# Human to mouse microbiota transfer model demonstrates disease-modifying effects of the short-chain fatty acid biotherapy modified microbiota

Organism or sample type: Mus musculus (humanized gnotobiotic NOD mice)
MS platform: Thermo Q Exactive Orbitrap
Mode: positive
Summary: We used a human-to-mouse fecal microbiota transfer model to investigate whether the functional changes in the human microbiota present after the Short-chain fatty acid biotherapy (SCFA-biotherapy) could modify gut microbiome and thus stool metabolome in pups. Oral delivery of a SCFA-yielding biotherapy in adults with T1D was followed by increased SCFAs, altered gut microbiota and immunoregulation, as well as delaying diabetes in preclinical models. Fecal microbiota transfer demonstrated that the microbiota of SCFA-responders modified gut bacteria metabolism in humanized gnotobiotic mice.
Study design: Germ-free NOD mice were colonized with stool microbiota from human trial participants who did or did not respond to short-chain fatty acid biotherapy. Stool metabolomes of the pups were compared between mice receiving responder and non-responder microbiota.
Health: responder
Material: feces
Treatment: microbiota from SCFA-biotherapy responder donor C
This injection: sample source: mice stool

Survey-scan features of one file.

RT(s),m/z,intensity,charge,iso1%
460,334.1648,4.2e6,-,-
460,292.1177,4.2e6,-,-
460,270.1337,3.9e6,-,-
460,409.1649,2.0e6,-,-
460,299.1733,1.8e6,-,-
460,227.1510,1.4e6,-,-
460,359.1816,1.2e6,-,-
460,258.1233,1.2e6,-,-
460,395.0981,1.1e6,-,-
461,301.1037,4.5e6,-,-
461,248.0926,4.4e6,-,-
461,223.1699,4.3e6,-,-
461,233.1499,4.0e6,-,-
461,186.1132,3.3e6,-,-
461,284.1259,3.2e6,-,-
461,190.0504,2.5e6,-,-
461,228.0698,2.4e6,-,-
461,266.0664,2.1e6,-,-
461,228.1600,1.9e6,-,-
461,133.1016,1.5e6,-,-
461,297.1582,1.2e6,-,-
461,280.0815,1.2e6,-,-
461,507.1983,9.8e5,-,-
462,222.0769,5.2e6,-,-
462,415.1295,4.7e6,-,-
462,216.1237,4.7e6,-,-
462,172.0974,4.3e6,-,-
462,226.1193,4.1e6,-,-
462,317.1138,3.4e6,-,-
462,269.0664,2.9e6,-,-
462,232.1549,2.5e6,-,-
462,263.1036,2.2e6,-,-
462,345.1117,2.0e6,-,-
462,293.1133,1.8e6,-,-
462,291.1464,1.8e6,-,-
462,118.0865,1.6e6,-,-
462,227.0828,1.6e6,-,-
462,200.1290,1.5e6,-,-
462,201.0960,1.2e6,-,-
462,319.2025,1.1e6,-,-
